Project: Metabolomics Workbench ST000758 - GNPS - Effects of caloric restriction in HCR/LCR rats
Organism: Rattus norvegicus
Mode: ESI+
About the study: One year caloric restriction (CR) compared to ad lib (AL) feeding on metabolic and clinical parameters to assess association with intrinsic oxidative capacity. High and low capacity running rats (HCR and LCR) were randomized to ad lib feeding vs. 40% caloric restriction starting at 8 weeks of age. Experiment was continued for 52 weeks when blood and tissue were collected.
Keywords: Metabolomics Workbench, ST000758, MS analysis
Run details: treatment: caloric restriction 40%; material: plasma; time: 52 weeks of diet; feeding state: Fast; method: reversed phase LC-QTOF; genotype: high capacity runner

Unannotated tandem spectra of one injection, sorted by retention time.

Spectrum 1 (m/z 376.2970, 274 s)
{"mz": [376.294, 256.962, 341.305, 295.228, 374.273, 274.980, 315.973, 277.138, 277.215, 341.226, 95.088, 133.105, 359.231, 313.236], "ab": [100.00, 36.87, 23.85, 22.34, 19.17, 14.37, 6.60, 6.18, 6.18, 4.57, 3.62, 2.86, 2.35, 2.19]}

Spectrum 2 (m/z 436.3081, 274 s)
{"mz": [436.308, 376.288, 394.302, 391.283, 419.319, 149.021, 401.254, 419.307, 167.039, 317.174, 279.152, 98.978, 374.257, 333.172, 374.276, 71.088, 324.221, 275.169], "ab": [100.00, 59.77, 19.80, 15.87, 11.88, 9.73, 5.34, 5.31, 3.57, 3.08, 2.31, 2.06, 2.01, 1.89, 1.34, 1.31, 1.24, 1.15]}

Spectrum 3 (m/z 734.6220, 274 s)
{"mz": [397.292, 734.624, 415.302, 285.166, 173.041, 303.181, 414.300, 327.077, 149.017, 672.208, 397.397, 396.396, 397.686, 327.099, 396.293, 395.948, 391.280, 184.073], "ab": [100.00, 60.69, 33.76, 10.85, 6.16, 6.09, 5.28, 4.05, 2.85, 2.69, 2.58, 2.58, 2.07, 1.88, 1.55, 1.55, 1.54, 1.41]}

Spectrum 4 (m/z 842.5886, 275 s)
{"mz": [842.588, 824.580, 184.073, 806.562, 672.462, 806.593, 452.382, 360.327, 782.575, 451.370, 839.894, 824.695, 524.377, 798.461], "ab": [100.00, 65.97, 20.42, 14.82, 7.57, 4.26, 1.61, 1.11, 1.09, 0.87, 0.85, 0.67, 0.67, 0.66]}

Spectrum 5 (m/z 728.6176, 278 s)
{"mz": [391.283, 149.024, 167.032, 279.158, 261.144, 113.131, 338.291, 666.278, 338.265, 728.610, 338.354, 482.789], "ab": [100.00, 30.42, 13.05, 12.76, 4.64, 3.02, 2.61, 1.83, 1.63, 1.60, 1.31, 1.17]}

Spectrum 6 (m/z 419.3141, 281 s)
{"mz": [149.023, 419.313, 293.174, 341.180, 342.189, 71.087, 127.148, 85.105, 275.164, 384.327, 57.073, 410.256, 298.939, 210.957, 167.035, 238.996, 115.070, 147.116], "ab": [100.00, 77.37, 40.76, 32.65, 20.12, 17.86, 17.63, 15.06, 14.67, 13.33, 11.31, 11.02, 9.41, 8.89, 8.79, 8.41, 4.38, 3.30]}

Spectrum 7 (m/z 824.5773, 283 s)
{"mz": [806.562, 824.573, 184.072, 722.299], "ab": [100.00, 72.41, 20.07, 1.09]}

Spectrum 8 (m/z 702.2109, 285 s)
{"mz": [702.213, 644.292, 355.069, 371.103, 429.088, 445.118, 643.289, 341.017, 223.065, 281.053, 267.001, 297.084, 667.167, 503.100, 359.026, 667.190, 225.044, 285.005], "ab": [100.00, 75.15, 56.69, 49.85, 42.90, 39.55, 27.05, 18.20, 16.64, 11.15, 10.94, 8.74, 6.92, 5.90, 4.98, 4.94, 4.52, 3.23]}

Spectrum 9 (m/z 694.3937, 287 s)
{"mz": [694.399, 579.536, 621.311, 74.098, 509.181, 565.244], "ab": [100.00, 15.73, 11.06, 9.76, 2.49, 1.73]}

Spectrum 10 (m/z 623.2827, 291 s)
{"mz": [511.192, 567.254, 510.189, 455.128, 566.250, 454.125, 223.052, 336.181, 280.118, 224.056, 279.115, 337.184, 272.208, 509.184, 281.121, 335.178, 271.205, 435.159], "ab": [100.00, 83.38, 49.86, 22.90, 21.54, 18.13, 13.48, 12.65, 11.81, 11.16, 10.33, 10.26, 8.11, 7.79, 7.48, 7.25, 5.70, 5.68]}

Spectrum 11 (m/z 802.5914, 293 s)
{"mz": [784.581, 802.592, 184.074, 369.352], "ab": [100.00, 32.69, 16.32, 3.75]}

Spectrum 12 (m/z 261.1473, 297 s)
{"mz": [98.977, 160.000, 201.024, 99.979, 160.037, 141.005, 140.001, 178.050, 158.993, 201.059, 141.041, 220.061, 178.010, 116.990, 218.991, 219.093, 54.987], "ab": [100.00, 54.05, 41.70, 41.55, 20.73, 20.15, 19.38, 19.13, 15.12, 14.53, 13.38, 12.15, 10.93, 6.65, 6.06, 6.06, 4.56]}

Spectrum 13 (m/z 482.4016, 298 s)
{"mz": [482.401, 283.177, 441.303, 465.380, 89.066, 447.376, 133.087, 283.054, 177.114, 299.087, 207.032, 133.100, 212.239, 88.113], "ab": [100.00, 58.64, 44.51, 38.21, 10.94, 9.80, 8.02, 7.80, 6.17, 6.01, 5.00, 4.01, 3.38, 1.09]}

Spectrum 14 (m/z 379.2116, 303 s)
{"mz": [214.953, 149.025, 256.962, 258.964, 318.974, 172.942, 257.001, 275.012, 232.969, 196.943, 276.972, 154.931, 319.018, 214.985, 274.987, 318.896, 276.950, 318.906], "ab": [100.00, 28.69, 24.40, 23.54, 23.12, 23.01, 19.79, 18.48, 18.30, 14.47, 11.57, 9.25, 8.56, 7.38, 7.15, 6.42, 6.38, 5.14]}

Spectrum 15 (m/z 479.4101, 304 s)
{"mz": [88.113, 89.117, 149.022, 437.034], "ab": [100.00, 24.67, 4.15, 3.16]}

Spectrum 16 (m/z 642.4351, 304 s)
{"mz": [625.410, 642.436, 589.485, 607.507, 467.369, 507.391, 519.350, 105.072, 369.362, 415.216, 385.285, 351.257, 313.258, 411.333, 251.180, 625.319, 582.271, 107.094], "ab": [100.00, 82.32, 29.61, 26.56, 19.01, 9.58, 7.76, 6.25, 5.45, 3.47, 3.34, 3.19, 3.01, 2.88, 2.70, 2.13, 2.05, 1.76]}

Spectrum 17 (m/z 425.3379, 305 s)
{"mz": [425.337, 408.350, 172.980, 198.976, 369.240, 239.145, 232.996, 233.037, 102.128, 216.963, 240.151, 200.968, 88.115, 149.028, 321.016, 127.114, 112.919], "ab": [100.00, 12.42, 12.34, 5.48, 4.97, 4.50, 3.95, 3.95, 3.92, 3.81, 3.01, 2.75, 2.73, 2.37, 2.32, 2.19, 1.38]}

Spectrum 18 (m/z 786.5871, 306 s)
{"mz": [786.594, 184.072, 768.583, 369.351, 768.545, 367.333, 751.541, 379.209, 185.078, 733.537, 383.328, 383.203, 661.107, 124.998, 396.293, 384.340], "ab": [100.00, 13.79, 10.75, 7.81, 2.60, 2.37, 2.02, 1.94, 1.62, 1.54, 1.00, 0.83, 0.66, 0.57, 0.57, 0.50]}

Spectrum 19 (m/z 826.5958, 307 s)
{"mz": [808.582, 826.590, 184.073, 643.513, 767.507, 806.018], "ab": [100.00, 58.74, 19.18, 2.48, 1.90, 1.18]}

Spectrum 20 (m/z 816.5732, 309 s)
{"mz": [816.577, 798.582, 184.074, 756.544, 756.568, 219.171, 678.467, 369.342, 413.255, 757.511], "ab": [100.00, 14.79, 14.34, 10.32, 6.69, 1.96, 1.24, 1.22, 0.97, 0.87]}

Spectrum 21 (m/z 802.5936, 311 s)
{"mz": [784.583, 802.593, 184.073], "ab": [100.00, 58.79, 20.40]}

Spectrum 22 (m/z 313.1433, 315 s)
{"mz": [149.023, 91.056, 205.084, 222.116, 295.232, 141.142, 252.860, 194.967], "ab": [100.00, 75.34, 40.21, 18.30, 12.99, 6.73, 6.01, 2.64]}

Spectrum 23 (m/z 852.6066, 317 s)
{"mz": [834.595, 852.607, 575.502, 184.072, 835.543, 835.511, 185.074], "ab": [100.00, 97.46, 36.11, 16.31, 2.95, 1.95, 1.40]}

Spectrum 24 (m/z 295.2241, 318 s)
{"mz": [162.103, 235.171, 95.053, 161.096, 158.051, 277.210, 237.087, 69.071], "ab": [100.00, 26.86, 17.07, 16.67, 16.53, 7.29, 6.74, 3.64]}

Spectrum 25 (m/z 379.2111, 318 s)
{"mz": [274.964, 214.950, 275.010, 214.960, 256.963, 379.206, 258.938, 258.962, 149.023, 172.940, 232.969, 257.004, 249.084, 198.957, 98.977, 292.230, 217.186, 71.090], "ab": [100.00, 89.24, 83.30, 80.43, 61.22, 58.72, 58.23, 54.98, 52.94, 52.87, 49.08, 32.23, 25.38, 22.68, 15.99, 13.75, 11.85, 10.17]}

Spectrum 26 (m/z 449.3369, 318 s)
{"mz": [59.063, 449.336, 326.995, 368.344, 240.943, 59.091], "ab": [100.00, 66.41, 2.93, 2.07, 1.68, 1.25]}

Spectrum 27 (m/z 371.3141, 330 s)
{"mz": [59.063, 268.971, 268.269, 129.054, 354.336, 194.972, 166.950, 162.976, 109.102, 335.227, 293.177, 268.984, 267.001, 101.063, 88.112, 59.071], "ab": [100.00, 89.98, 80.89, 74.78, 72.26, 61.28, 56.70, 56.04, 45.85, 40.18, 37.56, 36.00, 35.87, 33.10, 30.89, 25.30]}

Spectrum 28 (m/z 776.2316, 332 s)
{"mz": [776.230, 371.102, 355.071, 445.119, 429.089, 741.196, 503.108, 281.051, 341.018, 297.083, 223.064, 519.140, 267.000, 299.063, 415.036, 389.109, 359.027, 285.010], "ab": [100.00, 43.53, 40.92, 23.63, 21.85, 15.55, 14.10, 13.78, 13.15, 6.43, 5.68, 4.98, 4.72, 3.54, 3.00, 2.85, 2.45, 1.31]}

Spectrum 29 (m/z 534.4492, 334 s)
{"mz": [88.113, 534.450, 397.048, 517.231, 474.274, 223.124, 475.292, 427.089, 379.227, 102.129, 369.350], "ab": [100.00, 85.94, 29.47, 15.09, 9.03, 8.67, 7.23, 5.14, 4.84, 4.19, 3.19]}

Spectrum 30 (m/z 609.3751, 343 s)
{"mz": [609.373, 592.442, 59.062, 507.258, 489.249, 241.079, 384.353, 335.124, 369.337], "ab": [100.00, 21.97, 11.40, 10.16, 9.99, 9.34, 8.85, 5.51, 2.89]}
